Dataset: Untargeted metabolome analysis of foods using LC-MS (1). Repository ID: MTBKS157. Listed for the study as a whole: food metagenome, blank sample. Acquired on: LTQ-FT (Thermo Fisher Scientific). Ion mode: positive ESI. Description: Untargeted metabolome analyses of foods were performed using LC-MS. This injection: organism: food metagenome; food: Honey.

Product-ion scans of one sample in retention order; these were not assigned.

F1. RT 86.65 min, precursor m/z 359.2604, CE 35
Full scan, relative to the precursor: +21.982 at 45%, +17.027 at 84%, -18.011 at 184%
114.039[221] / 166.917[180] / 202.965[455] / 236.243[526] / 245.299[1040]
246.949[1020] / 265.303[2810] / 313.178[125] / 315.289[547] / 323.127[185]
324.205[295] / 327.185[269] / 341.202[9999]

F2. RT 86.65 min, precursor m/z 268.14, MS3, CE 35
149.015[151] / 212.126[9999] / 213.044[196] / 252.241[450]

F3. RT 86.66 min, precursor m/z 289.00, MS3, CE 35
180.886[3862] / 205.304[9999] / 222.980[4309] / 270.995[7773]

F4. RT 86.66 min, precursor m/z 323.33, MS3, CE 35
109.026[920] / 131.090[937] / 133.137[1180] / 141.132[1248] / 169.039[3171]
183.061[6406] / 196.964[4272] / 221.419[890] / 225.090[928] / 245.415[1727]
265.327[1010] / 287.485[1940] / 295.150[3161] / 305.172[9999]

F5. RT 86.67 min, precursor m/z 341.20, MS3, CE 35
133.087[1407] / 187.218[2101] / 209.093[1771] / 217.335[1936] / 233.261[7885]
247.366[4301] / 251.276[3686] / 259.420[2456] / 273.120[5302] / 281.275[1144]
284.984[955] / 305.148[1498] / 313.346[2131] / 323.286[9999]

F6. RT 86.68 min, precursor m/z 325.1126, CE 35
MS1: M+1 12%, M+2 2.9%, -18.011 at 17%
126.959[372] / 162.827[1316] / 194.797[377] / 199.002[192] / 211.072[314]
246.834[624] / 253.039[917] / 268.190[4453] / 269.183[5800] / 271.045[2099]
288.865[9999] / 290.071[247] / 297.098[163] / 307.065[2456]

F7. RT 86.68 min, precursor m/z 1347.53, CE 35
1070.411[3237] / 1171.139[3999] / 1259.298[9999]

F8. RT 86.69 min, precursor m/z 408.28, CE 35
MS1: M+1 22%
135.166[2320] / 197.188[2113] / 217.988[1957] / 242.926[5956] / 264.284[1808]
265.192[5888] / 337.103[1704] / 361.717[1792] / 366.918[1738] / 372.801[4211]
386.015[5009] / 390.259[9999] / 391.111[6562] / 399.075[3171]

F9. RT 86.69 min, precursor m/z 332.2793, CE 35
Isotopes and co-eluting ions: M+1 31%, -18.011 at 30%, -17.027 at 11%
149.142[1660] / 183.178[3401] / 212.164[1570] / 220.062[2057] / 223.208[2780]
255.141[2451] / 273.946[1987] / 278.194[1677] / 279.189[9999] / 286.120[2300]
287.926[1538] / 296.311[3606] / 297.103[3308] / 315.161[2146]

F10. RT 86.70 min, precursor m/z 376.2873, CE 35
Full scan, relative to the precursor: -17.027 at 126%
121.015[508] / 149.023[738] / 169.042[981] / 204.871[403] / 222.038[891]
276.061[892] / 277.328[374] / 280.860[832] / 323.205[647] / 327.079[604]
341.259[9999] / 346.163[565] / 348.227[1621] / 359.310[2737]

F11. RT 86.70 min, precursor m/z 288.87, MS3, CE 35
222.602[6518] / 223.399[6528] / 270.066[9633] / 271.189[9999]

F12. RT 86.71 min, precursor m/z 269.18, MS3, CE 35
119.963[168] / 122.001[745] / 133.083[135] / 195.702[343] / 212.408[5961]
213.093[9999] / 253.253[2032]

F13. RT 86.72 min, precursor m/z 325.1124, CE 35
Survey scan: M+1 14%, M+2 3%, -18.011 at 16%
127.074[269] / 162.880[1446] / 198.947[406] / 211.974[247] / 217.044[209]
229.186[532] / 246.981[389] / 255.215[194] / 258.843[1415] / 268.139[9999]
269.262[8085] / 271.002[2549] / 288.883[7660] / 307.195[2281]

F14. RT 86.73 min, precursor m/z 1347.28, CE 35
635.047[9999] / 713.167[7372] / 787.685[4724] / 899.830[4343] / 1130.394[4106]

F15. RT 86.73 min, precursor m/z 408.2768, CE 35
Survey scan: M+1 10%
121.154[1831] / 172.822[1354] / 204.900[1338] / 241.289[2247] / 259.064[1616]
273.104[1985] / 332.955[1399] / 355.272[3174] / 362.036[3913] / 367.328[2220]
373.302[5502] / 390.100[9462] / 391.053[9999] / 398.788[5659]

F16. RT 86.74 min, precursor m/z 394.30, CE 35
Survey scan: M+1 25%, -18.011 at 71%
135.121[802] / 204.174[1423] / 247.906[1822] / 268.075[940] / 285.094[806]
323.315[2469] / 327.198[903] / 335.252[768] / 341.358[2304] / 348.096[2685]
358.984[1237] / 376.153[9999] / 377.054[6132] / 379.115[1338]

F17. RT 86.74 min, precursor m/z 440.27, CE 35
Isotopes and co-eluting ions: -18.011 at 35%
148.960[2228] / 172.911[2262] / 186.103[8573] / 242.909[1708] / 259.186[2561]
277.185[2396] / 294.816[1821] / 349.191[1982] / 350.362[3300] / 353.296[1972]
395.066[1686] / 410.441[2785] / 422.282[9999] / 423.413[4946]

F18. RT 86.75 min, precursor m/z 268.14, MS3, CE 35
184.124[123] / 212.108[9999] / 252.204[359]

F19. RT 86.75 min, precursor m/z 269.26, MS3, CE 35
196.018[121] / 211.996[1910] / 213.101[9999] / 253.307[147]

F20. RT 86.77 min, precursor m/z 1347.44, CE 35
1079.360[9999]

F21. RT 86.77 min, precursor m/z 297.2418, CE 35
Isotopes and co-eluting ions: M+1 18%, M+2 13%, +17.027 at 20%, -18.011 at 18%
121.060[210] / 168.943[289] / 183.033[219] / 197.027[826] / 211.027[247]
225.132[495] / 237.171[771] / 239.153[1324] / 241.117[235] / 243.284[659]
261.197[480] / 279.149[9999] / 280.058[266] / 288.216[365]

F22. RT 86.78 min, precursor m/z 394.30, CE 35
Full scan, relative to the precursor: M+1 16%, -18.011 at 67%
198.910[1728] / 213.083[1600] / 299.079[1083] / 332.282[1892] / 333.942[432]
341.126[9999] / 377.274[627] / 385.684[2654]

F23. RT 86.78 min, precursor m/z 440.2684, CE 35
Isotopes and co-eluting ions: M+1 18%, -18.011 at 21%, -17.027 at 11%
146.922[1366] / 165.186[1752] / 186.219[6313] / 191.090[2340] / 251.235[1158]
298.321[3935] / 311.050[1184] / 328.314[1116] / 349.047[2717] / 353.247[5776]
374.996[1645] / 401.999[1893] / 405.192[1766] / 422.138[9999]

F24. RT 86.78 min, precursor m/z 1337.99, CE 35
552.755[4853] / 1059.901[9999] / 1207.561[5771]

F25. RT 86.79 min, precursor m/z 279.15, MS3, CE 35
100.932[1479] / 109.030[2929] / 149.017[1296] / 161.217[2551] / 169.204[1872]
173.052[1892] / 182.988[1623] / 186.972[2055] / 203.212[3991] / 221.187[8197]
237.114[3645] / 243.249[4055] / 251.322[1842] / 261.286[9999]

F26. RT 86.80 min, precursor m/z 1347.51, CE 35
577.052[9999]

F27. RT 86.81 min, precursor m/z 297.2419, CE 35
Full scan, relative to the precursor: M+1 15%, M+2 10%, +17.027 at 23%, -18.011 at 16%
139.009[525] / 153.127[227] / 185.204[187] / 197.020[755] / 199.228[198]
203.020[155] / 211.097[311] / 221.232[215] / 225.140[643] / 237.182[547]
239.164[1097] / 243.185[288] / 261.020[565] / 279.244[9999]

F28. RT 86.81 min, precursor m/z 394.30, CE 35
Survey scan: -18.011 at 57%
153.102[815] / 159.066[743] / 183.030[501] / 207.172[503] / 229.152[454]
281.180[487] / 304.278[1149] / 336.274[851] / 341.322[5561] / 345.105[2342]
348.269[1305] / 358.951[825] / 376.283[9999] / 377.369[964]

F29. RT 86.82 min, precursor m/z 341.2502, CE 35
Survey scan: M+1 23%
144.940[270] / 152.981[153] / 160.996[220] / 197.029[225] / 211.190[166]
249.218[340] / 273.267[216] / 276.200[176] / 285.847[163] / 294.248[286]
301.150[397] / 307.239[413] / 312.063[170] / 325.236[9999]

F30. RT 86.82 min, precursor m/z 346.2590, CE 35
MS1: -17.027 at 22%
131.030[2240] / 157.055[2047] / 181.140[2805] / 197.018[7319] / 203.050[2854]
208.984[2402] / 235.296[2483] / 261.274[2771] / 279.220[7314] / 293.284[6186]
305.228[2971] / 311.156[5039] / 329.220[9999] / 330.676[3755]

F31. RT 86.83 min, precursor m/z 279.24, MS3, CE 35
92.959[2203] / 94.925[2301] / 109.047[2361] / 135.051[1544] / 151.179[3725]
155.120[1362] / 197.127[1539] / 201.308[1388] / 203.144[5214] / 221.146[6201]
235.314[1802] / 243.354[7323] / 251.103[1673] / 261.141[9999]

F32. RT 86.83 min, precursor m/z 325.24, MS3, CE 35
95.027[1146] / 122.981[651] / 141.110[1080] / 150.828[857] / 169.088[356]
170.989[949] / 183.255[336] / 184.737[643] / 186.963[495] / 197.136[959]
247.267[3257] / 249.360[798] / 277.345[335] / 307.343[9999]

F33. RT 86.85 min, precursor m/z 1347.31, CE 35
1150.538[9999]

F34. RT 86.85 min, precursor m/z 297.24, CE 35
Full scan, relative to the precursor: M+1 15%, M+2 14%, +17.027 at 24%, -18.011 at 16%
197.018[934] / 211.103[422] / 225.053[370] / 233.181[269] / 237.158[695]
239.198[1485] / 241.197[232] / 243.049[795] / 251.237[296] / 253.129[222]
255.244[222] / 261.178[405] / 279.181[9999] / 280.003[250]

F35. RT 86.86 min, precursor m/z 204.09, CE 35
83.968[185] / 95.932[1415] / 96.901[265] / 114.006[6240] / 126.034[2312]
127.005[546] / 137.998[2866] / 143.954[1721] / 145.098[268] / 149.983[980]
156.024[1570] / 163.007[181] / 167.933[9999] / 185.976[3271]

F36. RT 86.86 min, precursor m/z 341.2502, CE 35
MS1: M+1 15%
114.956[142] / 135.158[111] / 137.025[131] / 164.994[104] / 177.189[125]
277.088[119] / 290.149[157] / 294.098[119] / 297.311[153] / 298.120[225]
301.139[543] / 307.237[699] / 308.126[165] / 325.252[9999]

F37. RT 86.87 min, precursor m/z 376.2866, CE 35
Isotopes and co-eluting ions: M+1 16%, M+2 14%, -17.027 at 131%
194.986[698] / 211.110[765] / 228.201[913] / 251.131[1214] / 252.757[978]
286.265[703] / 299.334[835] / 315.967[811] / 327.223[4401] / 332.397[832]
341.103[9999] / 345.063[2331] / 359.191[6230] / 366.851[851]

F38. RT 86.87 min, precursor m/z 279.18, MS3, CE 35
94.964[8803] / 147.141[7504] / 149.039[4116] / 168.947[2834] / 179.352[2215]
194.845[2846] / 203.223[4087] / 209.373[2334] / 221.118[9403] / 223.328[2049]
237.366[5034] / 243.278[3335] / 250.890[2495] / 261.235[9999]

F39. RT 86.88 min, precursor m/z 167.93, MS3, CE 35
96.128[1659] / 98.829[821] / 109.993[8891] / 125.997[7070] / 126.985[1946]
138.007[2707] / 150.022[9999]

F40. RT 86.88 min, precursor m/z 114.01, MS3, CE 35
95.850[9999]

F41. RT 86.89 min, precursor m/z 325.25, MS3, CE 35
118.408[357] / 121.002[1230] / 136.947[518] / 150.975[674] / 156.999[716]
169.261[1305] / 185.086[884] / 207.273[1510] / 241.012[465] / 245.248[422]
247.304[4834] / 249.060[464] / 283.320[669] / 307.293[9999]

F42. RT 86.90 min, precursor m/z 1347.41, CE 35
1129.854[9999]

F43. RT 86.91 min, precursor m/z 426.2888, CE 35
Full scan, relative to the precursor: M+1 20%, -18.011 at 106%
218.915[1871] / 245.063[906] / 269.162[1495] / 281.006[2447] / 328.743[1099]
335.309[525] / 339.716[657] / 350.823[1302] / 357.062[392] / 359.182[572]
385.129[1113] / 391.173[1056] / 408.192[9999]

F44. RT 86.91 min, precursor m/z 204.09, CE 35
83.915[229] / 95.979[1186] / 96.966[247] / 113.949[5527] / 125.946[1682]
126.896[270] / 137.994[2353] / 143.968[1833] / 144.904[116] / 149.987[823]
156.038[1971] / 162.035[176] / 167.977[9999] / 185.981[2998]

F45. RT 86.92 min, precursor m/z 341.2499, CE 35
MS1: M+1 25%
174.952[247] / 181.090[147] / 198.946[150] / 247.002[291] / 271.255[154]
285.210[304] / 288.941[202] / 294.082[257] / 301.321[398] / 307.159[830]
311.699[101] / 312.332[204] / 323.078[132] / 325.241[9999]

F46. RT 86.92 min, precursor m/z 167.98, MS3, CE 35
98.052[736] / 108.131[464] / 109.055[662] / 110.012[9999] / 122.152[1152]
124.320[312] / 125.898[4284] / 126.915[2776] / 138.033[3825] / 139.830[545]
150.013[8774]

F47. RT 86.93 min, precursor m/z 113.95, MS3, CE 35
95.951[9999]

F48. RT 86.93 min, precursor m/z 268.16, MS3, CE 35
212.043[9999] / 252.180[485]

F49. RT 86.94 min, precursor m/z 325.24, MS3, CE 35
94.677[721] / 116.935[1249] / 137.209[918] / 149.111[714] / 151.060[778]
169.116[1269] / 181.023[766] / 183.795[679] / 215.150[783] / 219.374[817]
239.468[743] / 247.257[4956] / 265.225[714] / 307.211[9999]

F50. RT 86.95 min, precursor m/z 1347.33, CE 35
540.472[9999] / 914.914[5566]

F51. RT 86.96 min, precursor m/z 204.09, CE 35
95.887[1869] / 109.953[315] / 113.933[6625] / 125.978[2221] / 127.042[376]
138.000[2951] / 143.985[1871] / 144.997[237] / 150.029[720] / 155.977[1598]
162.017[245] / 167.992[9999] / 186.058[3156]

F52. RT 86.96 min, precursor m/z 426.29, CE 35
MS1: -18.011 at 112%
263.179[1459] / 272.695[4538] / 296.339[1650] / 325.318[1186] / 332.977[1738]
340.282[3147] / 347.355[1267] / 377.355[1330] / 380.746[1366] / 385.097[3103]
398.469[1267] / 408.216[9999] / 409.125[2861] / 415.032[2497]

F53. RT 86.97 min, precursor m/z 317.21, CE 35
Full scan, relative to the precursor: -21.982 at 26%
147.174[346] / 149.095[2912] / 161.003[704] / 163.054[249] / 175.096[2273]
189.075[695] / 196.931[303] / 201.002[225] / 214.998[263] / 253.303[554]
271.272[9999] / 281.196[226] / 299.327[811] / 303.253[313]

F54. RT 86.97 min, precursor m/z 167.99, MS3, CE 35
97.912[1260] / 108.974[784] / 109.990[9350] / 112.264[1048] / 123.846[478]
125.945[9999] / 126.830[2500] / 137.931[3127] / 150.017[9433]

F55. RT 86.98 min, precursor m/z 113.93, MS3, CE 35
96.026[9999] / 97.066[1838]

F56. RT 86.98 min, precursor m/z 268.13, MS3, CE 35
156.602[104] / 184.048[176] / 212.140[9999] / 252.113[720]

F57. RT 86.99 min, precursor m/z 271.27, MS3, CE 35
123.099[421] / 149.080[3305] / 159.169[536] / 161.177[456] / 163.307[729]
173.048[1280] / 175.099[9999] / 182.261[529] / 187.106[860] / 189.130[3747]
201.105[5307] / 211.441[448] / 215.167[1466] / 253.263[2480]

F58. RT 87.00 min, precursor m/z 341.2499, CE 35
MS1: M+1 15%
121.061[152] / 135.090[117] / 156.973[219] / 169.040[176] / 173.058[253]
182.857[143] / 187.115[307] / 197.027[128] / 211.083[186] / 247.200[855]
259.244[129] / 299.275[467] / 305.203[451] / 323.280[9999]

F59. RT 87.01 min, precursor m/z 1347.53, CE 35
509.664[1988] / 1133.609[8481] / 1143.383[2363] / 1185.796[9999]

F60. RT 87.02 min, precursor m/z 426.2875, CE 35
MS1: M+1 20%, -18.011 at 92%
231.256[897] / 257.019[765] / 281.208[2561] / 296.971[1086] / 318.151[1399]
357.136[1107] / 358.942[761] / 359.772[984] / 363.256[2099] / 379.812[1927]
385.142[2795] / 390.998[1231] / 408.307[9999] / 409.369[5488]

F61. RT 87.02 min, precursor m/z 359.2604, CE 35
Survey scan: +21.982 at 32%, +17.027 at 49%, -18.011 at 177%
132.966[157] / 187.134[188] / 233.029[192] / 247.082[263] / 251.307[2854]
253.319[178] / 261.328[185] / 265.214[1376] / 274.088[381] / 315.263[240]
324.122[203] / 339.347[174] / 341.215[9999] / 342.093[250]

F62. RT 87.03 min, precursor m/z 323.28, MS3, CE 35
147.074[1709] / 161.160[2191] / 169.065[9999] / 170.937[2173] / 173.305[3523]
183.202[6689] / 197.440[1459] / 220.715[1947] / 245.336[4553] / 247.248[2456]
277.256[1362] / 285.406[2529] / 295.050[1742] / 305.183[7724]

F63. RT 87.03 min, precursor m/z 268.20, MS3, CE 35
119.900[141] / 166.360[215] / 183.926[211] / 212.116[9999]

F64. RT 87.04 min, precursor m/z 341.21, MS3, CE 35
107.058[760] / 108.724[995] / 121.198[1608] / 123.118[784] / 135.173[1172]
145.098[673] / 158.914[1304] / 173.021[967] / 233.139[3059] / 247.288[601]
251.181[4509] / 297.562[1221] / 313.419[622] / 323.346[9999]

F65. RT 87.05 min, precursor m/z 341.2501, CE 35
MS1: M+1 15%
108.937[156] / 120.986[246] / 135.157[235] / 143.026[165] / 157.113[258]
169.084[135] / 173.105[224] / 182.933[122] / 187.158[239] / 247.168[707]
287.220[141] / 299.314[363] / 305.196[345] / 323.338[9999]

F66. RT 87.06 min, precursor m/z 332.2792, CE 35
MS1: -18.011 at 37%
149.089[804] / 156.952[705] / 197.198[867] / 202.165[806] / 215.193[684]
227.244[3579] / 247.211[657] / 272.285[867] / 278.252[2108] / 279.079[2563]
300.998[1767] / 314.232[9999] / 315.085[3447] / 323.317[2291]

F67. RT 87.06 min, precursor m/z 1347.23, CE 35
442.207[9999] / 729.026[4953]

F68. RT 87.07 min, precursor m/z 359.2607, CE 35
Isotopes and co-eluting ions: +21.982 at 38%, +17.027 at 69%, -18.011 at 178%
233.276[410] / 234.896[461] / 247.253[695] / 251.274[4253] / 259.197[256]
265.245[673] / 286.082[393] / 293.096[334] / 310.213[339] / 318.150[615]
323.219[638] / 332.336[211] / 341.361[9999] / 342.276[410]

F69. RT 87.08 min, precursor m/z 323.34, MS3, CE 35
114.583[1542] / 117.026[2024] / 128.879[1744] / 157.239[1445] / 165.107[2043]
168.941[1373] / 183.022[2634] / 191.227[1378] / 197.050[7963] / 227.022[1477]
245.402[2450] / 247.338[2871] / 305.267[9999] / 307.496[1710]

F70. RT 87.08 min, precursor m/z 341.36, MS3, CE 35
109.018[5063] / 121.228[2190] / 133.119[2529] / 135.027[4599] / 148.972[3044]
158.965[2333] / 177.315[2632] / 191.086[4492] / 233.165[7470] / 251.553[6791]
265.490[3718] / 270.881[1648] / 299.065[4956] / 323.450[9999]

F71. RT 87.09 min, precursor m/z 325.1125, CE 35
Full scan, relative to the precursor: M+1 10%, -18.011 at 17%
144.941[1151] / 156.966[448] / 212.104[311] / 229.145[363] / 243.240[626]
253.089[314] / 258.726[1712] / 268.265[4638] / 269.235[9999] / 271.025[3086]
279.233[514] / 288.263[1575] / 288.969[8974] / 307.241[2179]

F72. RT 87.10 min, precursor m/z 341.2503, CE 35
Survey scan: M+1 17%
107.023[118] / 120.961[344] / 134.957[247] / 150.993[126] / 156.987[279]
167.036[119] / 179.111[159] / 187.074[299] / 217.065[174] / 239.058[171]
296.233[120] / 299.321[183] / 305.189[165] / 323.365[9999]

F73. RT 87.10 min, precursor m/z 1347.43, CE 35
413.726[9999]

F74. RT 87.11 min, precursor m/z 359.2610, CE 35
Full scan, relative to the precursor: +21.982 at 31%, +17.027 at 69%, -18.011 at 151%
161.008[146] / 170.791[143] / 239.020[214] / 247.229[864] / 253.193[226]
265.233[1484] / 291.301[395] / 299.321[317] / 315.346[224] / 322.667[187]
323.292[384] / 340.691[948] / 341.296[9999] / 349.411[249]

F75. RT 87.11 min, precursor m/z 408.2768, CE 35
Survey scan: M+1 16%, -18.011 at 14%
191.989[3581] / 200.995[3169] / 243.203[1770] / 265.183[5556] / 305.111[3462]
319.035[1589] / 344.923[2331] / 359.336[4865] / 366.948[2815] / 373.300[3464]
377.353[1826] / 378.114[2646] / 390.236[9999] / 391.044[2925]

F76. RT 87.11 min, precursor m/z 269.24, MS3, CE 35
211.940[312] / 213.052[9999] / 253.218[169]

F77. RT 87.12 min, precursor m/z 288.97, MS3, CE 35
133.100[1092] / 144.499[3742] / 162.588[3899] / 198.852[4965] / 252.776[3462]
261.450[9999] / 271.236[5229]

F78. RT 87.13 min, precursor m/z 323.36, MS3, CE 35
107.037[978] / 142.948[913] / 156.959[957] / 169.013[4719] / 183.003[5312]
197.091[3249] / 205.110[1440] / 245.267[1774] / 247.216[2617] / 277.363[1810]
281.246[1249] / 287.301[1197] / 295.548[1396] / 305.363[9999]

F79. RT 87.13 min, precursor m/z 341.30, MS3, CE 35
106.933[829] / 109.039[878] / 123.115[674] / 145.139[622] / 162.974[958]
173.175[1961] / 187.084[641] / 233.297[1271] / 245.421[662] / 247.298[1680]
251.301[3242] / 257.181[852] / 323.251[9999] / 333.014[1025]

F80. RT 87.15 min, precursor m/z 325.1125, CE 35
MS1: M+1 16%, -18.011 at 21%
153.026[340] / 162.969[975] / 168.974[422] / 171.200[468] / 235.020[653]
241.191[190] / 243.209[217] / 253.063[485] / 258.895[1871] / 270.977[1898]
279.163[1311] / 281.222[836] / 288.965[9999] / 307.247[3442]

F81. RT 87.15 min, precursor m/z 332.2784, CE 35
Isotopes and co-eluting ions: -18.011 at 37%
129.867[2196] / 169.026[3396] / 212.912[2663] / 217.258[2120] / 227.150[2337]
237.227[2306] / 254.114[1693] / 261.119[3112] / 282.847[3554] / 286.166[1839]
297.299[2380] / 301.106[3054] / 314.204[9999] / 315.072[6362]

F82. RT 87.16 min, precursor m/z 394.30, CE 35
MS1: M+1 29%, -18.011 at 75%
185.845[2012] / 244.837[1588] / 257.216[4262] / 266.236[5742] / 306.201[2820]
323.135[2214] / 326.961[1854] / 341.315[4746] / 348.282[2047] / 358.196[2695]
376.210[9999] / 377.416[9633] / 384.294[1649] / 385.466[3418]

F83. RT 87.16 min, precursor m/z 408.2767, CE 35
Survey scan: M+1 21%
140.937[1113] / 175.117[1321] / 197.139[810] / 205.142[925] / 241.225[1983]
245.277[1948] / 323.305[2313] / 355.306[767] / 359.293[2315] / 363.243[961]
373.147[1996] / 390.453[9999] / 391.238[3620] / 399.183[2019]

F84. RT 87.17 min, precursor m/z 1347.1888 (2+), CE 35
1915.496[2671] / 1916.533[2749] / 1937.421[4033] / 1946.738[3537] / 1947.599[1988]
1953.163[3449] / 1965.051[2151] / 1971.443[2981] / 1974.700[9999] / 1980.337[5258]
1981.781[4824] / 1985.021[8276] / 1986.340[7333] / 1998.286[4992]

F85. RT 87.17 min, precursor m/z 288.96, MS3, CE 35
102.813[2627] / 108.822[1658] / 153.135[1471] / 222.683[895] / 243.162[5141]
252.887[4885] / 271.097[9999]

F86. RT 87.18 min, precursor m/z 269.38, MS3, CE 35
167.111[546] / 184.717[350] / 212.171[1744] / 213.022[9999]

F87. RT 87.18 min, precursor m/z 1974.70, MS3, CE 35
1829.865[673] / 1848.312[2008] / 1883.750[608] / 1899.773[1694] / 1900.599[787]
1923.556[631] / 1940.024[760] / 1941.176[574] / 1942.533[1499] / 1955.206[1600]
1957.545[661] / 1960.334[9999] / 1967.982[690] / 1971.392[3498]

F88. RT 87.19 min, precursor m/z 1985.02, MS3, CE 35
1877.592[2038] / 1912.151[1166] / 1914.883[4121] / 1925.874[2059] / 1936.947[2278]
1938.169[3603] / 1941.918[4404] / 1944.305[2250] / 1948.674[1899] / 1963.523[1233]
1966.617[1131] / 1977.053[1041] / 1978.397[9999] / 1981.271[1023]

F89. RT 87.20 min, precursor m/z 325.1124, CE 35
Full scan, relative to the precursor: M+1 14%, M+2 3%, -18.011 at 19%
126.983[203] / 212.085[411] / 212.856[195] / 247.178[274] / 253.131[467]
258.205[397] / 258.984[763] / 264.996[213] / 268.115[9999] / 269.242[5029]
270.989[1229] / 288.995[4477] / 306.370[338] / 307.247[1143]

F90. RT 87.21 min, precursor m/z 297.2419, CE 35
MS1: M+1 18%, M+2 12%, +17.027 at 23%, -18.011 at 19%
94.985[247] / 143.105[202] / 167.035[203] / 168.940[250] / 171.118[179]
183.038[236] / 197.038[478] / 211.089[603] / 212.932[226] / 225.219[413]
239.077[1329] / 243.094[510] / 260.949[267] / 279.172[9999]

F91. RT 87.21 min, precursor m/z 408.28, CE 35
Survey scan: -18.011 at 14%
173.089[4047] / 247.242[3088] / 265.294[6445] / 270.825[3962] / 293.274[3191]
295.881[3867] / 337.244[3593] / 355.196[9999] / 359.374[7031] / 373.174[3913]
380.099[2964] / 385.280[3457] / 389.966[3488] / 391.390[3794]
